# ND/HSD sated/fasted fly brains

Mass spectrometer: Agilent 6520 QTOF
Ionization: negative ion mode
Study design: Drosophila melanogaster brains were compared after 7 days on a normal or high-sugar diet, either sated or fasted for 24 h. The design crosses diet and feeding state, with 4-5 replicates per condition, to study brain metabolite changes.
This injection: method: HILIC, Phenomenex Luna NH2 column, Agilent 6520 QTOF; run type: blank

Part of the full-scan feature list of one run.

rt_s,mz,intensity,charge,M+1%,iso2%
1863,209.067,1.0e3,-,-,-
1864,353.857,7.2e2,-,-,-
1864,272.883,6.9e2,-,-,-
1865,177.040,1.1e3,-,-,-
1865,1030.012,9.9e2,-,-,-
1867,657.791,5.5e2,-,-,-
1869,691.977,1.1e3,-,-,-
1869,212.913,1.1e3,-,-,-
1869,260.920,9.1e2,-,-,-
1869,173.078,7.3e2,-,-,-
1869,195.036,5.5e2,-,-,-
1870,209.070,7.5e2,-,-,-
1870,275.104,6.5e2,-,-,-
1871,129.092,5.3e2,-,-,-
1872,168.965,6.6e2,-,-,-
1873,212.911,9.9e2,-,-,-
1873,356.996,9.7e2,-,-,-
1873,293.177,6.0e2,-,-,-
1874,430.836,1.1e3,-,-,-
1874,205.160,5.1e2,-,-,-
1875,379.907,7.7e2,-,-,-
1876,285.045,9.9e2,-,-,-
1876,192.070,7.9e2,-,-,-
1876,441.872,7.0e2,-,-,-
1877,517.852,1.3e3,-,-,-
1877,247.047,8.9e2,-,-,-
1878,121.030,1.2e3,-,-,-
1878,640.777,5.2e2,-,-,-
1879,265.147,1.2e3,-,-,-
1879,380.905,1.1e3,-,-,-
1879,490.802,7.8e2,-,-,-
1879,366.888,7.5e2,-,-,-
1879,499.839,6.4e2,-,-,-
1879,312.985,5.7e2,-,-,-
1879,276.931,5.2e2,-,-,-
1880,141.015,6.6e2,-,-,-
1880,209.932,5.3e2,-,-,-
1882,173.079,7.4e2,-,-,-
1882,227.204,5.7e2,-,-,-
1883,553.821,6.6e2,-,-,-
